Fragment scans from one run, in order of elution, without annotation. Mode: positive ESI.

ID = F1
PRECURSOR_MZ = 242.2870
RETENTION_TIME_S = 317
质荷比 | 相对强度
:--- | :---
163.146 | 75
167.175 | 68
183.176 | 49
195.172 | 70
205.997 | 51
223.122 | 100

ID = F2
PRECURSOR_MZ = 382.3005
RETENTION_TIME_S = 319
质荷比 | 相对强度
:--- | :---
101.060 | 20
103.040 | 39
133.084 | 52
167.135 | 24
177.034 | 20
196.137 | 39
239.149 | 37
255.207 | 29
272.205 | 24
308.166 | 33
317.211 | 25
325.175 | 25
330.181 | 68
333.213 | 57
339.197 | 20
341.122 | 52
352.111 | 32
363.317 | 37
364.238 | 24
364.669 | 46
365.290 | 34
366.193 | 39
376.195 | 8
380.276 | 24
382.298 | 100

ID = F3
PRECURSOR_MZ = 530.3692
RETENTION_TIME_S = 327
质荷比 | 相对强度
:--- | :---
144.038 | 14
174.129 | 9
177.136 | 6
186.083 | 7
189.032 | 7
199.138 | 8
275.196 | 7
315.195 | 12
323.196 | 6
327.043 | 7
336.159 | 7
343.204 | 6
343.785 | 6
385.094 | 6
387.233 | 8
416.245 | 6
429.271 | 9
430.305 | 7
432.778 | 7
433.319 | 8
455.207 | 10
460.303 | 11
465.186 | 10
469.304 | 6
487.290 | 7
515.289 | 11
527.975 | 13
530.369 | 100

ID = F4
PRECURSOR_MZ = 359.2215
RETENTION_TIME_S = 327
质荷比 | 相对强度
:--- | :---
95.088 | 10
119.085 | 8
173.136 | 6
198.928 | 11
203.109 | 5
221.078 | 7
253.189 | 6
255.221 | 8
256.222 | 5
268.174 | 11
283.208 | 8
284.210 | 5
297.254 | 7
301.212 | 6
302.873 | 3
310.156 | 5
317.211 | 6
321.243 | 6
335.658 | 10
341.205 | 63
342.183 | 7
343.224 | 7
353.124 | 4
357.199 | 14
357.248 | 11
357.299 | 5
359.224 | 100

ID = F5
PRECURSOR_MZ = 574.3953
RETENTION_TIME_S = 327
质荷比 | 相对强度
:--- | :---
87.047 | 12
89.049 | 11
103.078 | 13
115.054 | 9
133.089 | 17
147.096 | 13
172.058 | 11
177.110 | 12
183.100 | 8
185.143 | 8
193.117 | 8
223.120 | 15
227.129 | 11
228.122 | 11
280.185 | 9
287.147 | 8
287.205 | 10
350.181 | 18
447.256 | 8
455.019 | 9
473.132 | 9
541.651 | 12
555.069 | 10
560.339 | 8
564.896 | 8
572.388 | 12
572.836 | 10
574.397 | 100

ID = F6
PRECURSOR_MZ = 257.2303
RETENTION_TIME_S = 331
质荷比 | 相对强度
:--- | :---
85.064 | 59
110.104 | 82
123.036 | 52
173.134 | 38
175.036 | 56
175.120 | 100
181.157 | 59
202.167 | 43
221.146 | 18
229.223 | 51
240.228 | 100
241.216 | 74
241.242 | 53

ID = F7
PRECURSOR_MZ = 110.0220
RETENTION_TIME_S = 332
质荷比 | 相对强度
:--- | :---
78.000 | 12
78.041 | 3
85.929 | 11
90.018 | 10
98.015 | 12
99.017 | 18
110.022 | 100

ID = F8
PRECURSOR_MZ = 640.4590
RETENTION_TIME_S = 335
质荷比 | 相对强度
:--- | :---
87.046 | 5
89.062 | 7
133.088 | 4
193.048 | 4
211.187 | 4
307.171 | 5
316.230 | 4
324.102 | 5
324.190 | 4
324.251 | 100
325.218 | 5
325.254 | 25
326.258 | 4
339.187 | 5
358.292 | 5
384.056 | 5
475.294 | 6
549.183 | 4
597.164 | 5
623.430 | 5
637.374 | 4

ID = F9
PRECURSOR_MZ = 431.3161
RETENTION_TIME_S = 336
质荷比 | 相对强度
:--- | :---
85.064 | 27
89.059 | 22
98.064 | 27
109.074 | 21
133.067 | 25
147.079 | 20
163.150 | 33
167.110 | 22
211.151 | 23
212.171 | 20
216.184 | 27
225.092 | 20
238.163 | 22
240.882 | 25
273.106 | 20
310.716 | 28
312.233 | 22
321.161 | 20
325.296 | 21
355.261 | 19
362.239 | 19
363.143 | 20
365.233 | 25
395.299 | 20
397.295 | 22
405.735 | 19
413.299 | 100
414.310 | 69

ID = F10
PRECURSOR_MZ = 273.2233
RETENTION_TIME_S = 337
质荷比 | 相对强度
:--- | :---
109.099 | 64
135.116 | 82
159.032 | 42
159.113 | 81
203.082 | 50
212.245 | 100
214.073 | 45
215.174 | 50
229.197 | 28
230.246 | 47
245.231 | 100
246.229 | 16
254.198 | 62
271.314 | 58
273.227 | 83

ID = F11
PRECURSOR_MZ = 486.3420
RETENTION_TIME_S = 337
质荷比 | 相对强度
:--- | :---
99.120 | 4
117.092 | 3
157.103 | 3
159.039 | 3
167.093 | 3
201.105 | 3
228.123 | 3
231.172 | 3
231.211 | 3
242.119 | 3
275.110 | 4
288.147 | 3
322.722 | 3
342.265 | 3
365.676 | 3
370.223 | 3
387.217 | 3
397.272 | 3
413.210 | 3
425.300 | 3
453.305 | 6
467.964 | 3
468.369 | 4
469.280 | 5
469.362 | 3
480.431 | 3
484.383 | 13
486.339 | 100

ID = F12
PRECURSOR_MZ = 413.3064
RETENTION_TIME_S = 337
质荷比 | 相对强度
:--- | :---
85.062 | 54
125.057 | 41
135.115 | 38
160.086 | 22
191.102 | 33
197.110 | 55
211.137 | 48
216.150 | 33
228.130 | 71
245.799 | 32
272.890 | 48
281.072 | 21
289.761 | 33
293.070 | 35
308.999 | 17
319.242 | 18
331.201 | 33
340.213 | 42
349.107 | 20
351.189 | 33
368.272 | 23
369.174 | 49
374.269 | 32
378.294 | 42
379.299 | 26
393.287 | 20
395.294 | 35
413.308 | 100

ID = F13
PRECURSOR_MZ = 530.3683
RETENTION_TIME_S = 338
质荷比 | 相对强度
:--- | :---
89.059 | 3
103.076 | 7
131.069 | 3
161.121 | 7
171.173 | 4
181.975 | 3
188.111 | 3
193.069 | 4
212.143 | 3
220.150 | 3
229.225 | 3
244.069 | 3
251.164 | 3
279.171 | 3
291.111 | 4
293.133 | 3
300.201 | 3
334.265 | 3
354.224 | 3
361.232 | 4
467.245 | 3
487.341 | 3
497.247 | 4
500.305 | 3
511.385 | 3
513.155 | 3
528.413 | 6
530.363 | 100

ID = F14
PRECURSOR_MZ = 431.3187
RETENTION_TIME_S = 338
质荷比 | 相对强度
:--- | :---
98.983 | 32
121.100 | 26
136.121 | 34
143.109 | 29
163.113 | 33
164.121 | 28
175.108 | 26
177.115 | 25
191.147 | 44
195.144 | 62
210.856 | 28
228.125 | 24
238.219 | 33
241.161 | 24
247.153 | 24
253.194 | 34
275.210 | 31
303.236 | 54
315.221 | 35
353.211 | 25
395.287 | 47
412.259 | 24
413.303 | 56
429.236 | 35
429.329 | 30
429.707 | 26
429.745 | 31
431.315 | 100

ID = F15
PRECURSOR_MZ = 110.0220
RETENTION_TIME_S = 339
质荷比 | 相对强度
:--- | :---
78.002 | 100
88.003 | 33
99.015 | 93
110.020 | 63

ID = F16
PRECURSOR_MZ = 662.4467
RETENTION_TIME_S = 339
质荷比 | 相对强度
:--- | :---
95.092 | 4
103.041 | 5
133.084 | 13
193.049 | 4
202.862 | 5
205.148 | 4
234.085 | 4
242.159 | 4
251.943 | 4
327.221 | 6
341.208 | 5
341.240 | 6
372.249 | 4
393.231 | 4
405.326 | 9
445.290 | 4
501.322 | 4
501.755 | 6
590.275 | 4
591.974 | 6
618.139 | 4
642.472 | 5
646.406 | 6
647.308 | 4
659.260 | 5
660.447 | 4
660.487 | 11
662.446 | 100

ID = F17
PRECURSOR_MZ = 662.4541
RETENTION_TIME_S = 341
质荷比 | 相对强度
:--- | :---
93.070 | 17
134.086 | 12
171.061 | 13
177.054 | 14
187.112 | 13
206.060 | 18
221.074 | 13
265.165 | 28
315.241 | 15
324.244 | 12
325.128 | 12
338.182 | 13
339.181 | 12
341.207 | 69
342.206 | 17
347.177 | 30
347.224 | 32
347.286 | 16
382.237 | 27
382.261 | 18
383.241 | 30
482.786 | 14
505.258 | 15
631.923 | 14
643.464 | 17
660.455 | 16
660.489 | 25
662.445 | 100

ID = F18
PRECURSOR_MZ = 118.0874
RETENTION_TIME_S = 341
质荷比 | 相对强度
:--- | :---
95.001 | 3
114.961 | 15
118.087 | 100

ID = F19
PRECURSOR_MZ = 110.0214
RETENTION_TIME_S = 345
质荷比 | 相对强度
:--- | :---
96.962 | 23
98.015 | 31
100.913 | 3
110.021 | 100

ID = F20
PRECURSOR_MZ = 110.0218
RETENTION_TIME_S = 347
质荷比 | 相对强度
:--- | :---
87.005 | 32
89.938 | 18
98.016 | 35
110.021 | 100

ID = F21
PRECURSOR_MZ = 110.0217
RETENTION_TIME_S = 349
质荷比 | 相对强度
:--- | :---
87.006 | 19
89.511 | 52
98.513 | 100
110.021 | 12

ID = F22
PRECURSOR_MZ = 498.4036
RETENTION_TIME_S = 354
质荷比 | 相对强度
:--- | :---
133.087 | 16
133.125 | 16
137.058 | 19
138.907 | 15
139.077 | 17
159.113 | 15
175.080 | 17
175.149 | 17
177.106 | 16
187.147 | 28
207.137 | 18
213.171 | 19
227.120 | 17
235.169 | 19
301.225 | 15
312.185 | 16
395.299 | 22
409.303 | 19
413.308 | 53
416.188 | 18
455.312 | 17
455.345 | 21
457.212 | 21
481.372 | 76
482.410 | 18
492.352 | 22
496.233 | 16
498.405 | 100

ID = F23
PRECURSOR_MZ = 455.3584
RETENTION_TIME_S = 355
质荷比 | 相对强度
:--- | :---
89.062 | 9
95.086 | 8
109.101 | 8
134.090 | 10
147.114 | 9
163.145 | 19
167.090 | 11
189.168 | 9
192.163 | 12
203.179 | 9
204.181 | 16
207.169 | 9
216.184 | 11
219.182 | 20
221.193 | 13
221.217 | 10
227.214 | 10
244.208 | 9
273.263 | 13
322.231 | 11
357.201 | 8
373.141 | 10
376.243 | 8
401.312 | 9
421.344 | 10
426.357 | 10
437.341 | 100
438.348 | 12

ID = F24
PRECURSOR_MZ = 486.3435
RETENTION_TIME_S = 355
质荷比 | 相对强度
:--- | :---
101.062 | 15
124.084 | 13
133.088 | 21
150.136 | 9
171.125 | 9
183.118 | 10
205.147 | 10
221.135 | 13
228.140 | 18
231.124 | 13
255.234 | 12
263.165 | 12
264.127 | 9
275.256 | 10
288.152 | 10
297.170 | 11
318.188 | 14
324.216 | 10
409.280 | 11
415.263 | 14
442.200 | 13
453.318 | 9
453.343 | 10
467.310 | 12
470.259 | 9
483.294 | 9
484.348 | 9
486.344 | 100

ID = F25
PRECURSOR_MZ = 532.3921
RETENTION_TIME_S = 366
质荷比 | 相对强度
:--- | :---
89.065 | 9
121.066 | 12
121.098 | 7
122.070 | 9
133.086 | 38
160.126 | 7
165.096 | 18
177.114 | 19
187.149 | 13
209.118 | 17
210.114 | 8
233.190 | 31
277.217 | 48
321.246 | 9
403.231 | 30
404.229 | 7
425.337 | 9
427.306 | 7
457.338 | 14
471.347 | 9
472.342 | 9
493.327 | 22
494.330 | 10
515.356 | 100
516.364 | 50
517.356 | 15
529.368 | 14
530.355 | 9

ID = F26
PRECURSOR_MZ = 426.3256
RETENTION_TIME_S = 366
质荷比 | 相对强度
:--- | :---
105.067 | 15
121.066 | 37
124.998 | 18
133.102 | 11
157.116 | 14
165.088 | 13
173.063 | 15
177.105 | 18
227.115 | 12
271.131 | 17
274.125 | 17
276.093 | 13
277.216 | 15
279.122 | 10
286.175 | 18
289.211 | 13
302.264 | 10
315.173 | 100
315.214 | 12
316.180 | 23
321.224 | 10
322.304 | 11
323.305 | 8
324.324 | 13
345.238 | 11
366.253 | 12
381.275 | 12
383.147 | 13

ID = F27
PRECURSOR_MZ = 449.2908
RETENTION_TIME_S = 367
质荷比 | 相对强度
:--- | :---
86.066 | 17
103.083 | 23
116.078 | 14
142.057 | 18
147.042 | 15
151.095 | 18
163.106 | 20
177.112 | 18
227.207 | 17
233.186 | 25
254.246 | 100
255.232 | 18
257.190 | 17
266.176 | 14
275.231 | 17
321.233 | 34
353.177 | 14
361.156 | 19
371.208 | 14
376.184 | 14
384.349 | 16
401.182 | 17
406.354 | 16
415.320 | 32
434.341 | 17
435.322 | 20
443.206 | 15
447.270 | 15

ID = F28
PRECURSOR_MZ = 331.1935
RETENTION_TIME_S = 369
质荷比 | 相对强度
:--- | :---
161.063 | 2
173.062 | 4
187.067 | 2
188.084 | 2
203.103 | 22
204.103 | 4
205.108 | 2
215.104 | 6
217.100 | 2
225.125 | 2
226.146 | 2
228.082 | 3
229.045 | 3
229.103 | 3
229.124 | 7
243.143 | 7
243.178 | 3
244.148 | 2
247.199 | 2
269.086 | 2
270.097 | 2
285.188 | 5
297.032 | 2
316.166 | 2
322.204 | 2
325.108 | 2
329.335 | 2
331.195 | 100

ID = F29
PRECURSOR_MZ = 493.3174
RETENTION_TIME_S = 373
质荷比 | 相对强度
:--- | :---
101.065 | 7
124.999 | 5
136.122 | 4
160.985 | 4
177.110 | 7
178.017 | 5
187.103 | 4
191.126 | 6
201.158 | 8
213.162 | 4
215.189 | 5
227.203 | 6
227.287 | 5
233.158 | 5
240.227 | 5
246.964 | 5
254.230 | 6
299.734 | 5
319.139 | 4
335.268 | 4
366.152 | 5
370.135 | 4
415.238 | 5
457.089 | 6
457.146 | 6
475.321 | 6
483.824 | 5
493.312 | 100

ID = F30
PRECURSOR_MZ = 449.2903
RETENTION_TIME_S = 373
质荷比 | 相对强度
:--- | :---
165.089 | 7
165.162 | 9
171.175 | 8
179.052 | 7
181.121 | 13
187.096 | 16
215.205 | 7
224.153 | 10
226.236 | 7
227.099 | 7
229.211 | 8
255.247 | 8
267.198 | 6
273.238 | 8
274.246 | 7
284.250 | 8
333.239 | 7
337.159 | 8
341.180 | 10
354.182 | 10
355.118 | 7
364.759 | 7
377.178 | 11
384.148 | 14
407.125 | 7
413.224 | 7
438.203 | 7
449.288 | 100

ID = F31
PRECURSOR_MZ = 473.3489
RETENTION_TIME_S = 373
质荷比 | 相对强度
:--- | :---
89.065 | 3
133.110 | 3
134.088 | 3
159.115 | 2
161.091 | 2
167.104 | 2
175.151 | 2
185.135 | 3
189.132 | 2
192.135 | 2
207.138 | 3
221.032 | 2
227.198 | 5
248.201 | 2
308.248 | 3
384.129 | 3
409.330 | 4
420.148 | 2
439.326 | 2
440.280 | 3
444.825 | 2
452.154 | 2
453.333 | 2
455.365 | 3
457.366 | 3
470.348 | 3
471.313 | 4
473.346 | 100

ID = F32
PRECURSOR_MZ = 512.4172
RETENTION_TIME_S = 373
质荷比 | 相对强度
:--- | :---
99.087 | 11
131.071 | 10
133.086 | 12
147.103 | 20
161.113 | 12
165.132 | 12
191.133 | 11
203.148 | 13
227.157 | 12
227.199 | 23
229.215 | 40
241.249 | 12
247.210 | 15
249.172 | 19
266.950 | 11
326.225 | 12
343.771 | 19
391.685 | 11
400.242 | 12
429.318 | 100
430.322 | 43
463.265 | 26
471.265 | 10
495.398 | 54
496.385 | 14
509.728 | 12
510.308 | 12
512.412 | 87

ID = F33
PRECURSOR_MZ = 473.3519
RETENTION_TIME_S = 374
质荷比 | 相对强度
:--- | :---
119.081 | 3
133.091 | 5
149.095 | 3
149.133 | 3
162.141 | 3
165.088 | 3
201.160 | 4
207.152 | 2
217.158 | 2
218.121 | 3
227.201 | 23
228.206 | 3
241.198 | 4
247.174 | 6
275.240 | 2
391.132 | 3
419.348 | 3
437.343 | 6
438.352 | 3
439.351 | 2
445.363 | 3
455.342 | 9
456.354 | 3
461.850 | 2
470.314 | 4
471.278 | 4
471.333 | 4
473.346 | 100

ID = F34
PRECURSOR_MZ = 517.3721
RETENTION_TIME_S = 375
质荷比 | 相对强度
:--- | :---
89.063 | 8
93.070 | 3
115.111 | 3
127.148 | 4
133.084 | 9
134.087 | 4
148.082 | 3
148.095 | 3
211.144 | 4
213.104 | 4
218.169 | 4
218.196 | 3
227.195 | 10
278.220 | 3
287.139 | 3
311.213 | 3
363.182 | 5
368.315 | 7
434.159 | 3
451.244 | 4
453.250 | 4
471.165 | 3
472.354 | 3
492.365 | 3
514.361 | 9
515.308 | 4
515.360 | 6
517.369 | 100

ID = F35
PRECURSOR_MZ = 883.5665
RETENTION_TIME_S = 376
质荷比 | 相对强度
:--- | :---
131.065 | 2
133.090 | 2
220.976 | 5
227.195 | 7
229.216 | 2
261.224 | 2
291.225 | 2
333.099 | 2
349.187 | 2
411.274 | 2
445.179 | 3
465.323 | 2
528.262 | 2
625.378 | 2
699.905 | 2
700.494 | 2
769.869 | 2
813.520 | 2
818.721 | 2
820.425 | 2
850.254 | 2
868.484 | 2
879.559 | 2
879.632 | 4
880.562 | 2
880.620 | 3
881.571 | 2
883.560 | 100

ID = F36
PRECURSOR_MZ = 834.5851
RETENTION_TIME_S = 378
质荷比 | 相对强度
:--- | :---
102.076 | 7
103.078 | 7
173.042 | 7
227.200 | 69
229.206 | 7
257.228 | 6
265.162 | 6
285.023 | 7
291.233 | 8
315.719 | 7
343.250 | 8
475.078 | 8
495.329 | 6
499.386 | 6
503.323 | 7
513.353 | 7
526.128 | 6
537.132 | 6
557.215 | 7
636.289 | 6
648.809 | 7
707.446 | 9
793.548 | 8
798.345 | 6
818.555 | 7
818.613 | 6
832.519 | 13
834.585 | 100

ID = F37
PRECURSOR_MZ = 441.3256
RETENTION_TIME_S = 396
质荷比 | 相对强度
:--- | :---
85.106 | 14
96.087 | 13
109.099 | 11
113.061 | 11
117.090 | 12
121.064 | 19
133.085 | 20
159.105 | 16
160.084 | 11
165.090 | 14
177.114 | 22
191.167 | 11
205.169 | 13
219.179 | 12
233.195 | 17
247.205 | 21
271.331 | 11
291.159 | 11
291.223 | 29
315.181 | 100
316.179 | 25
335.276 | 12
390.313 | 11
422.345 | 11
423.362 | 13
424.370 | 11
438.342 | 11
441.324 | 58

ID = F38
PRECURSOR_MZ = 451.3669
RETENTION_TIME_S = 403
质荷比 | 相对强度
:--- | :---
89.057 | 28
133.089 | 37
163.105 | 20
175.157 | 25
177.129 | 19
186.191 | 27
187.125 | 27
191.090 | 25
213.217 | 29
215.003 | 23
228.119 | 25
241.213 | 22
242.210 | 24
243.232 | 26
249.176 | 34
257.240 | 39
283.173 | 44
284.179 | 52
301.702 | 30
339.064 | 24
355.280 | 25
360.917 | 23
365.143 | 22
387.789 | 27
393.224 | 24
441.806 | 24
449.295 | 21
451.371 | 100

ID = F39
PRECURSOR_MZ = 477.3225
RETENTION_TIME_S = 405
质荷比 | 相对强度
:--- | :---
89.060 | 2
117.089 | 2
133.086 | 5
135.089 | 2
171.180 | 2
175.131 | 3
177.114 | 2
178.118 | 2
184.135 | 2
191.190 | 3
199.136 | 2
215.093 | 2
221.132 | 2
221.163 | 1
227.140 | 2
243.150 | 2
273.245 | 3
282.277 | 3
341.278 | 2
350.304 | 2
384.236 | 5
385.244 | 2
408.325 | 2
459.303 | 2
475.304 | 12
475.371 | 2
475.820 | 2
477.319 | 100

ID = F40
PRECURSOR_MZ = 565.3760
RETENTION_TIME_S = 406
质荷比 | 相对强度
:--- | :---
85.063 | 5
89.063 | 7
117.095 | 2
131.108 | 2
133.087 | 3
175.137 | 2
177.110 | 2
191.123 | 2
193.047 | 3
215.201 | 4
219.156 | 3
221.129 | 2
229.215 | 6
249.164 | 4
255.125 | 2
273.244 | 6
330.204 | 3
365.271 | 3
451.222 | 3
465.244 | 3
475.340 | 3
479.255 | 3
480.264 | 3
562.370 | 26
562.416 | 6
562.865 | 15
563.375 | 8
565.369 | 100

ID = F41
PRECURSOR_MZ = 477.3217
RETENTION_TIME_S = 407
质荷比 | 相对强度
:--- | :---
85.070 | 4
89.063 | 8
103.038 | 4
133.083 | 5
171.142 | 4
182.057 | 5
187.148 | 3
191.172 | 3
195.140 | 4
229.214 | 3
233.182 | 3
239.069 | 4
266.218 | 4
303.714 | 4
341.287 | 3
368.229 | 4
377.191 | 4
377.210 | 3
391.202 | 4
401.330 | 3
423.373 | 5
426.320 | 4
439.177 | 4
474.799 | 5
475.307 | 30
475.368 | 4
475.808 | 21
477.318 | 100

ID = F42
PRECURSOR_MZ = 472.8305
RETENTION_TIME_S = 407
质荷比 | 相对强度
:--- | :---
87.047 | 38
89.061 | 20
93.066 | 21
102.069 | 27
103.073 | 19
133.087 | 83
161.061 | 25
162.100 | 21
163.099 | 25
165.092 | 37
165.115 | 21
166.090 | 30
203.934 | 19
216.168 | 25
221.142 | 33
262.194 | 19
292.278 | 19
309.185 | 22
362.226 | 45
373.212 | 55
375.181 | 42
412.088 | 19
413.221 | 21
414.330 | 26
437.338 | 22
453.398 | 22
457.398 | 23
471.330 | 100

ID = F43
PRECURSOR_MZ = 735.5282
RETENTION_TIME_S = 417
质荷比 | 相对强度
:--- | :---
121.093 | 1
175.093 | 2
193.049 | 2
216.154 | 1
274.239 | 1
281.099 | 1
289.237 | 1
305.251 | 1
310.057 | 1
330.295 | 1
407.658 | 1
432.241 | 1
449.258 | 1
472.245 | 1
508.237 | 1
530.210 | 1
607.349 | 1
622.402 | 1
626.346 | 1
691.195 | 1
696.411 | 1
731.296 | 1
731.596 | 1
732.534 | 2
733.179 | 1
733.460 | 2
733.487 | 2
735.522 | 100

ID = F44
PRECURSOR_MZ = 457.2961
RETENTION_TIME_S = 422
质荷比 | 相对强度
:--- | :---
110.107 | 8
127.121 | 8
137.129 | 7
143.099 | 7
147.132 | 6
163.142 | 9
177.137 | 11
201.156 | 7
204.103 | 9
205.011 | 9
223.164 | 8
231.083 | 6
237.186 | 9
277.231 | 7
287.257 | 6
343.231 | 8
359.289 | 7
381.803 | 10
397.196 | 7
397.218 | 6
399.309 | 7
437.329 | 9
439.358 | 13
440.356 | 9
441.370 | 7
447.300 | 15
455.341 | 11
457.296 | 100

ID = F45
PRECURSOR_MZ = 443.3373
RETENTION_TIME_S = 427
质荷比 | 相对强度
:--- | :---
117.054 | 69
143.105 | 55
147.062 | 100
178.136 | 57
187.150 | 57
203.166 | 72
213.170 | 42
217.860 | 32
229.220 | 50
243.210 | 51
269.247 | 37
274.060 | 35
276.093 | 76
286.231 | 41
311.069 | 51
323.236 | 81
356.750 | 31
380.004 | 35
385.283 | 58
405.046 | 37
405.360 | 33
409.340 | 35
411.330 | 49
417.244 | 34
424.242 | 36
425.308 | 44
433.298 | 58
441.323 | 47

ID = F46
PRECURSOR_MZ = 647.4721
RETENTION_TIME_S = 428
质荷比 | 相对强度
:--- | :---
98.919 | 3
161.134 | 3
173.146 | 3
186.195 | 4
189.012 | 3
206.142 | 3
233.176 | 3
235.150 | 4
305.240 | 3
318.266 | 4
319.230 | 3
333.195 | 4
339.096 | 3
377.173 | 4
387.239 | 3
389.191 | 3
400.078 | 3
428.312 | 3
464.950 | 3
527.399 | 4
563.334 | 3
577.384 | 3
603.302 | 3
633.425 | 3
643.898 | 6
644.488 | 4
645.443 | 5
647.473 | 100

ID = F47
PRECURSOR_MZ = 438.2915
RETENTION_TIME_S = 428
质荷比 | 相对强度
:--- | :---
101.058 | 19
107.085 | 21
109.103 | 16
125.102 | 15
133.074 | 17
135.115 | 24
137.146 | 21
161.126 | 16
189.168 | 47
191.181 | 61
192.188 | 27
202.169 | 17
205.199 | 41
215.183 | 19
239.146 | 15
243.216 | 19
245.130 | 31
249.182 | 29
254.144 | 46
262.229 | 15
274.254 | 25
301.234 | 22
329.177 | 19
329.690 | 37
359.257 | 17
361.165 | 20
400.184 | 18
438.286 | 100

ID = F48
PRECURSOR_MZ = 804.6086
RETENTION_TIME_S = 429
质荷比 | 相对强度
:--- | :---
89.060 | 6
133.086 | 34
134.094 | 7
177.117 | 5
229.118 | 5
265.166 | 6
285.163 | 5
291.231 | 5
298.249 | 5
326.002 | 6
330.225 | 5
345.197 | 5
353.207 | 5
562.684 | 5
591.356 | 15
598.902 | 5
745.039 | 4
745.400 | 5
748.535 | 4
749.521 | 5
779.332 | 4
787.621 | 6
797.060 | 6
801.529 | 5
802.002 | 6
802.508 | 8
802.608 | 7
804.599 | 100

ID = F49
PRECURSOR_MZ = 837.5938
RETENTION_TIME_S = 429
质荷比 | 相对强度
:--- | :---
91.075 | 2
105.088 | 1
129.126 | 1
133.089 | 1
237.078 | 1
287.256 | 1
342.203 | 1
397.244 | 1
419.266 | 1
455.325 | 2
513.424 | 1
525.005 | 1
603.330 | 2
605.344 | 1
611.295 | 1
665.066 | 1
671.422 | 1
721.514 | 2
779.397 | 1
793.515 | 1
833.637 | 4
834.578 | 1
834.641 | 2
834.963 | 2
835.014 | 1
835.448 | 2
835.573 | 12
837.588 | 100

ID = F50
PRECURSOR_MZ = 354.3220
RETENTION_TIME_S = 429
质荷比 | 相对强度
:--- | :---
86.049 | 19
113.079 | 15
137.141 | 4
168.867 | 13
173.009 | 12
193.786 | 4
220.167 | 17
223.886 | 12
228.130 | 15
253.090 | 14
263.224 | 14
302.121 | 29
313.297 | 35
314.336 | 14
316.300 | 11
331.302 | 43
331.940 | 12
332.284 | 15
336.303 | 38
338.334 | 15
354.318 | 100

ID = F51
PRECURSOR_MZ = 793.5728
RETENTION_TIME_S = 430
质荷比 | 相对强度
:--- | :---
101.100 | 1
216.124 | 1
217.134 | 1
227.199 | 1
229.213 | 1
266.225 | 1
268.167 | 1
268.197 | 1
301.220 | 1
326.222 | 1
339.031 | 1
361.303 | 1
436.915 | 1
455.237 | 1
508.393 | 1
556.743 | 1
622.858 | 1
625.169 | 1
647.353 | 1
649.480 | 1
669.412 | 1
727.463 | 1
789.617 | 1
790.486 | 1
790.556 | 1
790.620 | 2
791.583 | 1
793.563 | 100

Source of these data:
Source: Homo sapiens
Instrument: maXis
Preparation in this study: Skin swab extracts analysed by LC-MS/MS on a maXis qTOF instrument.
Material: skin swab extract
Data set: skin swabs
MassIVE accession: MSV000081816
